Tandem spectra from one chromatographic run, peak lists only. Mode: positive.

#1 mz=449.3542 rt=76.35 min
290.184:1.00
291.144:0.97
141.106:0.95
431.394:0.74
142.106:0.70
289.172:0.46
309.231:0.36
85.095:0.31
308.181:0.31
99.081:0.21
143.121:0.15
100.107:0.15
86.063:0.15
432.377:0.13
307.186:0.12
389.266:0.10
391.400:0.09
148.997:0.07

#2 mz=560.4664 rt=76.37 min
542.429:1.00
461.390:0.76
543.466:0.52
524.534:0.13
447.374:0.11
501.537:0.10
518.545:0.10
500.415:0.10
515.427:0.09
525.417:0.08
443.161:0.08
502.327:0.06
551.898:0.06
483.486:0.06
479.392:0.05
503.460:0.05
195.130:0.05
458.682:0.05

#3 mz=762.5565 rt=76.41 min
100.112:1.00
184.073:0.75
551.328:0.15
607.391:0.12
495.266:0.08
185.077:0.03
663.453:0.03
125.000:0.02

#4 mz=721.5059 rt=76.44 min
184.073:1.00
185.077:0.12
100.112:0.11
526.754:0.04
696.523:0.04
356.034:0.04
369.857:0.03
340.031:0.03
553.695:0.03
281.739:0.03
118.866:0.03
175.995:0.03
661.412:0.03
540.509:0.03
349.046:0.03
115.026:0.03

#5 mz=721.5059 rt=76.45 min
703.708:1.00
661.486:0.74
184.095:0.32
704.693:0.25
633.456:0.21
647.470:0.14
533.492:0.14
645.516:0.13
676.770:0.11
351.283:0.11
531.440:0.11
685.677:0.09
664.647:0.09
185.101:0.08
679.787:0.08
663.584:0.08
605.590:0.08
597.562:0.08

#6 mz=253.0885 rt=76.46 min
168.984:1.00
108.927:0.44
211.031:0.19
132.963:0.15
126.937:0.12
100.112:0.06
195.036:0.05
116.968:0.04
150.973:0.04
235.167:0.03
217.158:0.03
123.080:0.03
109.101:0.02
211.153:0.02
195.100:0.02
95.086:0.02
149.132:0.02
150.955:0.02

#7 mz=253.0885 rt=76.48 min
211.015:1.00
235.182:0.43
195.028:0.17
193.122:0.15
169.029:0.10
217.189:0.07
207.178:0.05
236.250:0.04
210.219:0.03
123.087:0.03
181.145:0.03
197.135:0.03
175.152:0.03
211.811:0.03
151.156:0.03
179.203:0.02
139.142:0.02
177.103:0.02

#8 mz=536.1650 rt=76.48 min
299.062:1.00
281.051:0.81
149.045:0.59
415.037:0.45
344.976:0.24
100.112:0.17
359.029:0.15
221.084:0.13
167.055:0.11
223.064:0.10
341.018:0.10
326.966:0.08
239.095:0.06
476.870:0.05
417.856:0.05
147.066:0.05
225.043:0.04
355.069:0.02

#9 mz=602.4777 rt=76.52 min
584.594:1.00
585.495:0.56
156.091:0.33
542.362:0.16
566.739:0.15
503.392:0.15
583.837:0.13
485.460:0.13
544.371:0.11
567.607:0.09
594.166:0.09
528.457:0.07
558.536:0.07
555.439:0.06
272.227:0.06
449.413:0.06
525.399:0.06
142.126:0.06

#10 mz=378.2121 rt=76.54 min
360.311:1.00
361.237:0.44
318.221:0.21
99.041:0.18
248.180:0.15
343.128:0.15
342.281:0.14
97.122:0.14
113.141:0.13
359.369:0.12
115.067:0.11
320.356:0.10
123.094:0.09
336.286:0.09
111.117:0.09
315.218:0.09
289.362:0.07
335.243:0.07

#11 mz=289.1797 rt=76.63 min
271.172:1.00
228.998:0.44
272.163:0.33
107.124:0.21
230.010:0.13
261.231:0.10
247.213:0.09
253.898:0.08
246.170:0.08
233.188:0.07
228.173:0.07
191.228:0.06
253.114:0.06
124.127:0.06
201.156:0.06
243.182:0.06
123.157:0.05
232.110:0.05

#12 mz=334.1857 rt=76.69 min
316.210:1.00
317.203:0.96
169.077:0.49
101.134:0.48
115.054:0.35
113.053:0.35
97.066:0.34
148.995:0.33
171.149:0.30
111.077:0.26
109.140:0.24
299.009:0.23
155.056:0.18
139.030:0.17
274.243:0.15
256.209:0.15
123.058:0.13
157.113:0.13

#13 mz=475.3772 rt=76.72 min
419.226:1.00
457.400:0.61
289.155:0.24
317.258:0.18
141.094:0.17
303.239:0.15
458.332:0.12
307.162:0.11
169.205:0.11
155.199:0.11
335.237:0.10
363.265:0.10
415.448:0.08
237.133:0.08
113.084:0.08
321.211:0.07
239.081:0.07
387.336:0.06

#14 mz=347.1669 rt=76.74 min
329.208:1.00
330.106:0.42
305.047:0.40
237.121:0.32
287.179:0.16
311.129:0.14
301.243:0.14
291.209:0.13
151.091:0.10
289.145:0.10
109.150:0.09
319.338:0.09
247.071:0.09
193.174:0.08
205.109:0.08
123.100:0.08
101.113:0.08
177.134:0.08

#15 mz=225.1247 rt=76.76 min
207.098:1.00
182.992:0.83
179.147:0.24
165.092:0.13
140.961:0.11
197.211:0.10
151.104:0.10
189.133:0.10
149.113:0.07
123.109:0.07
137.168:0.07
207.911:0.06
111.113:0.05
167.120:0.05
161.177:0.05
113.067:0.05
97.125:0.05
143.096:0.03

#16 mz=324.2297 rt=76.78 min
225.073:1.00
306.225:0.76
100.096:0.46
307.166:0.32
264.251:0.18
266.166:0.14
279.187:0.09
282.161:0.08
278.336:0.06
288.216:0.06
296.354:0.05
212.073:0.05
222.112:0.05
289.298:0.05
224.159:0.05
236.133:0.05
152.127:0.04
164.166:0.04

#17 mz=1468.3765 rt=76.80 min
1451.282:1.00
1436.643:0.73
1432.330:0.69
516.288:0.67
1450.611:0.61
1214.807:0.57
1091.046:0.41
1120.293:0.40
1157.998:0.39
1327.804:0.39
1424.513:0.37
1434.499:0.37
555.928:0.33
1259.501:0.32
987.191:0.30
734.778:0.29
1353.999:0.24
578.401:0.23

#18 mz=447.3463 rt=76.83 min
289.070:1.00
141.033:0.71
307.155:0.30
85.107:0.17
99.100:0.16
148.937:0.06
431.147:0.01

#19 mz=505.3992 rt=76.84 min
487.380:1.00
488.279:0.31
447.135:0.21
496.843:0.16
469.535:0.14
459.504:0.12
445.477:0.11
417.272:0.10
283.064:0.09
460.413:0.07
489.148:0.07
123.139:0.07
429.416:0.06
297.127:0.05
263.998:0.05
332.247:0.05
227.144:0.05
431.466:0.05

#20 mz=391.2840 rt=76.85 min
279.122:1.00
149.008:0.98
113.049:0.34
261.045:0.25
167.009:0.23
373.326:0.10
331.344:0.03
279.936:0.03
374.292:0.02
149.920:0.02
233.160:0.02
251.250:0.02
333.369:0.02
355.347:0.01
247.178:0.01
303.195:0.01
345.334:0.01

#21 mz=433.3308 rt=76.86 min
275.143:1.00
289.133:0.92
141.087:0.66
127.066:0.62
320.900:0.39
293.133:0.34
322.881:0.33
307.174:0.24
148.938:0.20
415.333:0.16
99.136:0.13
319.015:0.06
416.297:0.05
375.129:0.05
210.924:0.05
414.682:0.04
321.901:0.04
209.038:0.03

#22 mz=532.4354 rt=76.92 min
515.380:1.00
514.401:0.60
433.295:0.57
472.224:0.14
474.404:0.10
497.398:0.04
142.085:0.04
496.693:0.04
487.401:0.04
444.248:0.03
349.243:0.03
403.323:0.03
475.687:0.03
274.261:0.03
524.042:0.03
438.158:0.03
402.407:0.02
390.341:0.02

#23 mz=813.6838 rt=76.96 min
183.982:1.00
795.664:0.43
628.550:0.09
796.729:0.04
753.732:0.03
777.734:0.03
778.797:0.02
683.593:0.02
755.522:0.02
756.864:0.02
184.908:0.02
540.606:0.01
695.670:0.01
754.619:0.01
673.884:0.01
737.130:0.01
627.550:0.01

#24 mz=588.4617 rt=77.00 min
570.474:1.00
571.421:0.75
142.042:0.44
489.431:0.16
530.374:0.16
528.372:0.16
529.534:0.13
514.388:0.10
553.490:0.09
447.456:0.08
471.288:0.07
458.361:0.06
413.307:0.05
501.530:0.05
482.497:0.05
542.341:0.05
500.469:0.05
353.175:0.05

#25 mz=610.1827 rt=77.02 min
355.070:1.00
285.010:0.30
221.084:0.27
299.062:0.17
281.051:0.16
149.045:0.14
239.095:0.13
400.985:0.12
415.037:0.09
100.112:0.07
283.263:0.06
418.995:0.06
267.000:0.05
344.976:0.04
167.055:0.03
225.043:0.03
489.052:0.02
326.964:0.02

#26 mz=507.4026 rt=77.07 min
489.445:1.00
462.357:0.87
461.425:0.16
448.460:0.16
490.347:0.15
471.437:0.15
447.289:0.12
449.320:0.07
450.051:0.06
419.281:0.05
465.535:0.04
407.395:0.03
451.227:0.03
472.335:0.03
491.173:0.03
431.350:0.03
473.355:0.03
180.923:0.02

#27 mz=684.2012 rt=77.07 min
359.028:1.00
341.018:0.64
355.070:0.53
221.084:0.38
149.045:0.29
429.089:0.26
225.043:0.25
285.010:0.22
239.095:0.15
299.062:0.13
281.051:0.13
400.984:0.11
100.112:0.10
418.995:0.07
167.056:0.06
223.063:0.06
475.003:0.06
267.000:0.05

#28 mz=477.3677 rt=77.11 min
459.404:1.00
460.318:0.24
417.149:0.14
419.377:0.12
441.379:0.10
403.227:0.09
421.429:0.07
435.517:0.06
431.437:0.06
123.081:0.05
351.373:0.04
193.131:0.04
255.064:0.04
468.736:0.04
165.118:0.04
401.286:0.03
420.398:0.03
442.243:0.03

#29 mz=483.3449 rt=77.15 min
465.395:1.00
466.475:0.44
425.230:0.29
423.361:0.28
409.186:0.14
474.888:0.14
447.355:0.14
259.075:0.14
441.442:0.12
329.234:0.12
438.393:0.12
437.531:0.10
227.138:0.09
448.486:0.08
384.288:0.08
453.694:0.07
295.274:0.07
351.284:0.07

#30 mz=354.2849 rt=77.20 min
103.067:1.00
175.076:0.67
337.231:0.30
336.374:0.07

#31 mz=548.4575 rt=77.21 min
100.112:1.00
101.116:0.11
305.136:0.06
109.102:0.04
115.075:0.03
123.081:0.02
530.443:0.02
345.774:0.02
232.042:0.02
306.141:0.02
113.155:0.02
111.080:0.02
240.105:0.02
285.761:0.02
145.185:0.02
455.761:0.02
310.114:0.02
196.103:0.02

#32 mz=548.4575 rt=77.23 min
530.496:1.00
531.477:0.52
449.401:0.47
490.443:0.24
488.370:0.23
418.340:0.15
448.429:0.15
512.489:0.12
513.409:0.11
417.374:0.11
475.372:0.10
493.414:0.09
540.285:0.08
305.158:0.07
503.447:0.07
221.091:0.07
529.604:0.07
306.204:0.07

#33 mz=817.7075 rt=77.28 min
183.989:1.00
799.837:0.29
184.989:0.14
186.084:0.07
800.772:0.07
799.077:0.04
759.708:0.03
757.941:0.03
687.528:0.02
632.786:0.02
677.033:0.02
773.194:0.02
782.241:0.02
677.721:0.02
743.748:0.02
781.442:0.02
730.005:0.02
547.510:0.02

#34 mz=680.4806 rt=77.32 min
100.112:1.00
606.378:0.99
550.316:0.99
662.439:0.47
549.314:0.22
605.376:0.16
494.253:0.16
496.264:0.14
552.335:0.12
220.971:0.07
483.716:0.07
216.881:0.06
516.894:0.06
205.936:0.06
504.660:0.05

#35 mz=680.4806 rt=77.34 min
662.431:1.00
624.349:0.35
663.469:0.26
568.387:0.07
622.511:0.06
607.476:0.05
563.502:0.04
606.492:0.04
635.332:0.04
581.565:0.04
620.565:0.04
645.628:0.04
617.590:0.03
550.501:0.03
325.306:0.03
608.484:0.03
377.250:0.02
651.114:0.02

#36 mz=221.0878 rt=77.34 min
221.088:1.00
118.984:0.33
161.031:0.30
179.041:0.08
104.968:0.03
116.968:0.02
132.999:0.02
102.953:0.02
136.994:0.01
90.952:0.01

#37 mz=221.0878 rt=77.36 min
203.117:1.00
161.070:0.46
179.121:0.21
163.140:0.17
175.146:0.16
177.160:0.08
203.888:0.08
133.042:0.08
137.150:0.07
193.233:0.07
123.122:0.07
119.106:0.06
178.168:0.06
151.183:0.06
135.112:0.04
59.074:0.04
191.141:0.04
139.027:0.03

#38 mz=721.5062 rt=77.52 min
703.507:1.00
661.465:0.68
663.534:0.28
704.632:0.22
184.101:0.20
591.457:0.16
547.405:0.13
665.489:0.13
686.294:0.11
577.587:0.10
691.634:0.10
185.053:0.09
647.415:0.09
501.333:0.09
523.340:0.09
685.446:0.09
645.225:0.08
463.213:0.08

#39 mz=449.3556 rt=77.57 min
290.119:1.00
291.129:1.00
141.078:0.88
431.262:0.71
142.056:0.53
289.128:0.41
309.156:0.32
85.109:0.26
99.057:0.24
143.056:0.18
308.163:0.18
389.210:0.13
100.116:0.12
433.121:0.11
432.261:0.11
86.109:0.11
391.301:0.10
307.208:0.07

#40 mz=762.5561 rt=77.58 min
100.112:1.00
184.073:0.78
551.328:0.15
607.391:0.11
495.266:0.07
663.452:0.03
185.077:0.02
125.000:0.02
186.077:0.01

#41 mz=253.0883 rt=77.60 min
168.984:1.00
108.927:0.67
132.963:0.20
126.937:0.15
211.031:0.14
116.968:0.09
195.036:0.07
100.112:0.06
150.974:0.05
235.166:0.04
217.158:0.03
149.133:0.03
109.101:0.03
123.080:0.03
211.153:0.03
195.101:0.03
123.117:0.03
235.145:0.02

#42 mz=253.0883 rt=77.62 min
211.003:1.00
235.173:0.51
195.024:0.20
192.996:0.15
217.150:0.10
207.253:0.08
168.938:0.08
236.111:0.06
151.150:0.05
137.112:0.04
123.132:0.04
211.846:0.03
197.230:0.03
165.153:0.03
179.146:0.02
210.165:0.02
181.164:0.02
196.017:0.02

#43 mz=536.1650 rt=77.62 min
299.062:1.00
281.051:0.83
149.045:0.57
415.037:0.49
344.977:0.24
359.029:0.16
221.084:0.12
100.112:0.12
167.055:0.11
341.018:0.10
223.063:0.10
326.965:0.07
417.858:0.07
239.095:0.07
476.870:0.06
147.066:0.06
225.043:0.03
358.845:0.02

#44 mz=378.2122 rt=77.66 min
360.259:1.00
361.218:0.54
318.249:0.21
359.278:0.19
100.127:0.17
97.123:0.16
320.360:0.11
343.174:0.11
123.160:0.11
115.101:0.10
101.082:0.10
315.120:0.10
195.231:0.09
248.165:0.09
319.308:0.08
333.320:0.08
111.102:0.08
279.180:0.08

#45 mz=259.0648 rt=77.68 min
241.153:1.00
242.180:0.60
217.144:0.42
199.157:0.39
231.203:0.16
203.171:0.16
175.213:0.14
123.120:0.13
171.083:0.12
213.130:0.10
227.200:0.09
215.192:0.09
223.218:0.09
185.152:0.08
117.128:0.08
149.160:0.08
157.166:0.06
151.120:0.06

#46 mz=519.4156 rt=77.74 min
501.494:1.00
502.525:0.26
459.248:0.19
461.374:0.14
445.305:0.11
420.298:0.10
500.500:0.09
483.397:0.09
281.080:0.08
443.316:0.08
295.197:0.06
431.465:0.05
473.333:0.05
491.494:0.05
503.354:0.04
313.230:0.04
151.114:0.04
477.378:0.04

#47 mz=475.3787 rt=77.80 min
419.205:1.00
457.410:0.67
289.140:0.26
458.338:0.17
317.255:0.16
303.125:0.14
363.087:0.12
155.153:0.12
417.191:0.12
307.089:0.12
415.206:0.10
141.073:0.10
387.202:0.09
238.057:0.08
321.125:0.08
237.061:0.07
239.083:0.07
439.404:0.07

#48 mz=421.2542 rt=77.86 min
403.301:1.00
361.289:0.19
385.361:0.16
404.217:0.14
295.156:0.11
402.459:0.09
277.131:0.09
378.757:0.08
386.331:0.08
363.250:0.08
154.923:0.07
127.068:0.05
223.088:0.05
362.335:0.05
309.045:0.04
375.319:0.04
276.295:0.04
291.150:0.04

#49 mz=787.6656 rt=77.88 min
183.957:1.00
769.654:0.60
727.471:0.11
729.557:0.07
770.843:0.07
184.825:0.06
741.778:0.05
751.676:0.04
699.633:0.03
752.766:0.03
743.213:0.03
657.533:0.03
367.163:0.03
631.067:0.03
601.227:0.03
698.602:0.03
573.219:0.02
728.501:0.02

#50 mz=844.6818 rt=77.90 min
184.000:1.00
826.785:0.35
827.837:0.10
784.644:0.08
808.851:0.06
185.005:0.05
783.053:0.03
756.432:0.03
659.785:0.03
691.379:0.03
658.633:0.03
809.862:0.02
745.715:0.02
786.702:0.02
613.631:0.02
479.354:0.02
506.406:0.02
704.912:0.02

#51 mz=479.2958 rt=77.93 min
461.345:1.00
434.295:0.45
419.264:0.22
421.285:0.20
443.368:0.17
462.411:0.13
433.397:0.11
123.090:0.08
151.079:0.07
391.252:0.07
349.227:0.06
193.201:0.06
420.098:0.06
460.467:0.05
444.253:0.05
435.411:0.05
403.248:0.05
417.335:0.05

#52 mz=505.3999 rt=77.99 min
488.373:1.00
497.005:0.84
447.318:0.69
445.353:0.59
486.996:0.53
411.483:0.49
460.284:0.48
429.492:0.36
448.229:0.31
363.358:0.27
459.318:0.23
235.282:0.23
469.518:0.23
417.136:0.22
285.199:0.21
351.334:0.20
489.055:0.19
431.394:0.19

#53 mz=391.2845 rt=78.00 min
279.100:1.00
148.950:0.94
113.106:0.33
260.996:0.22
166.982:0.21
71.101:0.12
373.254:0.10
331.216:0.02
233.156:0.02
374.285:0.02
279.808:0.02
333.220:0.02
355.354:0.01
345.364:0.01

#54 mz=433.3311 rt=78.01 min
289.074:1.00
275.112:0.88
141.059:0.73
127.060:0.52
320.918:0.44
322.886:0.34
85.102:0.33
307.167:0.24
415.382:0.24
293.160:0.23
149.012:0.16
99.098:0.12
416.251:0.08
318.919:0.07
210.987:0.04
373.319:0.04
322.098:0.03
323.887:0.03

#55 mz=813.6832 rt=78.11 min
183.960:1.00
795.734:0.32
628.542:0.07
795.005:0.03
753.643:0.03
796.813:0.02
755.703:0.02
673.443:0.02
728.475:0.02
767.808:0.02
739.495:0.02
777.684:0.02
619.100:0.01
627.832:0.01
754.715:0.01
683.200:0.01
756.762:0.01
719.458:0.01

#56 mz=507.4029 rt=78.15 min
489.412:1.00
462.341:0.95
461.375:0.24
490.391:0.19
449.370:0.18
448.362:0.16
471.511:0.15
447.389:0.14
450.204:0.11
431.335:0.05
377.318:0.05
408.345:0.05
419.332:0.04
465.428:0.04
451.337:0.04
389.219:0.04
433.262:0.04
253.045:0.04

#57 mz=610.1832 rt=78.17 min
355.070:1.00
285.010:0.27
221.084:0.27
299.062:0.19
281.051:0.16
149.045:0.16
400.984:0.12
239.095:0.12
415.037:0.09
283.263:0.06
100.112:0.06
418.995:0.06
266.999:0.05
344.976:0.04
167.055:0.03
225.043:0.02
373.081:0.02
489.054:0.02

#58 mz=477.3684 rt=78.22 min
459.388:1.00
460.297:0.31
419.458:0.23
417.367:0.17
421.381:0.15
441.345:0.11
389.339:0.10
255.146:0.08
435.498:0.07
432.480:0.06
283.211:0.06
211.060:0.05
377.463:0.05
444.197:0.05
370.213:0.05
403.314:0.05
291.224:0.04
418.781:0.04

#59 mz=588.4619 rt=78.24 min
570.591:1.00
571.525:0.71
142.073:0.35
530.395:0.27
552.404:0.16
553.310:0.15
514.403:0.14
542.491:0.13
447.469:0.13
546.607:0.13
512.315:0.13
569.924:0.12
528.711:0.12
458.335:0.11
489.498:0.10
554.315:0.10
471.234:0.10
498.158:0.09

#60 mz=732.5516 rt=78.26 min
183.989:1.00
714.713:0.26
715.612:0.22
714.048:0.11
672.504:0.06
591.652:0.06
674.721:0.05
496.410:0.04
686.567:0.03
683.213:0.03
697.171:0.02
688.722:0.02
616.510:0.02
308.350:0.02
655.322:0.02
687.745:0.02
702.749:0.02
602.487:0.02

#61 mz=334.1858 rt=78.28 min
317.146:1.00
316.238:0.91
171.126:0.50
101.062:0.42
97.103:0.39
169.049:0.35
274.220:0.30
123.055:0.28
299.199:0.25
115.093:0.23
99.089:0.22
113.117:0.21
109.037:0.21
149.017:0.19
167.110:0.18
155.127:0.18
111.040:0.17
292.298:0.15

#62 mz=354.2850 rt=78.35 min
103.051:1.00
175.059:0.70
337.237:0.31
336.358:0.07
335.250:0.02
119.040:0.01
100.118:0.01

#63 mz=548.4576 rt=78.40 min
530.435:1.00
449.366:0.71
531.359:0.48
448.461:0.24
490.279:0.18
503.443:0.16
475.495:0.13
512.550:0.13
488.386:0.12
493.206:0.11
474.435:0.11
305.149:0.11
418.323:0.10
513.442:0.10
306.204:0.09
417.232:0.09
489.261:0.08
470.651:0.07

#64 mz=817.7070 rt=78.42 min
184.002:1.00
799.772:0.45
184.954:0.16
800.684:0.07
186.083:0.06
798.760:0.04
757.755:0.04
781.823:0.03
759.604:0.03
758.622:0.02
773.693:0.02
687.464:0.02
775.699:0.02
723.358:0.02
729.589:0.02
742.095:0.01
743.513:0.01
632.686:0.01

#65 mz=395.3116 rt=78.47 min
377.280:1.00
359.384:0.19
151.132:0.16
335.246:0.16
378.250:0.14
109.056:0.10
123.010:0.10
337.229:0.09
125.137:0.07
165.106:0.06
193.200:0.06
293.191:0.06
349.245:0.06
307.240:0.05
265.139:0.05
353.285:0.05
139.184:0.04
179.155:0.04

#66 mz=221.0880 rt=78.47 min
221.088:1.00
118.984:0.34
161.031:0.28
179.041:0.09
104.968:0.04
116.968:0.02
132.999:0.02
102.953:0.01
136.994:0.01
90.952:0.01

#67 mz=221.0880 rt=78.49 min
203.112:1.00
160.997:0.36
165.134:0.19
163.128:0.16
175.152:0.14
151.165:0.11
179.213:0.09
135.112:0.06
149.033:0.06
123.131:0.06
137.084:0.05
193.132:0.04
132.996:0.04
177.140:0.04
204.118:0.04
189.225:0.03
166.010:0.03
139.076:0.03

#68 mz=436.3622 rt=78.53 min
100.066:1.00
391.229:0.82
418.300:0.29
419.287:0.15
325.003:0.09
322.944:0.07
337.065:0.06
401.277:0.06
400.391:0.05
376.219:0.05
324.062:0.05
378.292:0.05
390.385:0.04
417.355:0.04
379.285:0.03
123.098:0.03
380.376:0.02
392.104:0.02

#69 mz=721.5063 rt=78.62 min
184.073:1.00
185.077:0.12
100.112:0.07
660.912:0.04
591.786:0.03
119.889:0.03
465.835:0.03
207.979:0.03
116.931:0.03

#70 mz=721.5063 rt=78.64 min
703.758:1.00
661.457:0.72
183.992:0.58
663.500:0.31
647.454:0.24
704.611:0.23
660.786:0.18
591.433:0.17
702.982:0.16
533.501:0.14
237.090:0.14
479.398:0.14
633.496:0.14
517.281:0.14
665.506:0.13
603.433:0.13
627.361:0.13
675.670:0.13

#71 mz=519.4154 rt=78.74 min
501.412:1.00
461.286:0.24
502.312:0.18
459.348:0.18
420.292:0.11
445.383:0.10
503.224:0.09
313.143:0.09
460.385:0.08
483.329:0.08
500.598:0.07
443.354:0.07
195.036:0.06
431.321:0.06
473.531:0.06
387.167:0.06
484.309:0.05
389.150:0.05

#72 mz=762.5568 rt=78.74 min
100.112:1.00
184.073:0.93
551.328:0.15
607.390:0.12
495.265:0.08
185.077:0.03
663.453:0.03
125.000:0.02
186.078:0.02

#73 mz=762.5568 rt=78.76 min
663.476:1.00
184.029:0.22
607.460:0.09
744.679:0.05
745.647:0.04
664.487:0.03
505.272:0.02
185.026:0.01
726.965:0.01
283.083:0.01
743.837:0.01
577.563:0.01
702.544:0.01

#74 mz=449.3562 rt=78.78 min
291.123:1.00
290.165:0.93
141.072:0.86
431.370:0.84
142.090:0.60
289.116:0.46
309.189:0.35
85.121:0.25
99.062:0.20
308.144:0.20
143.074:0.16
389.322:0.15
391.348:0.14
100.101:0.14
86.122:0.12
433.153:0.11
361.247:0.10
307.217:0.10

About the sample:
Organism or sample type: Mus musculus
Acquired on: LTQ Orbitrap Velos Pro
Preparation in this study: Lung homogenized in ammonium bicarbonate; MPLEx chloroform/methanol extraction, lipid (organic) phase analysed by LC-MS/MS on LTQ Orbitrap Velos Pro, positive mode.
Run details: time: 2 days; method: lipidomics LC-MS/MS positive mode, LTQ Orbitrap Velos Pro; material: lung
Project: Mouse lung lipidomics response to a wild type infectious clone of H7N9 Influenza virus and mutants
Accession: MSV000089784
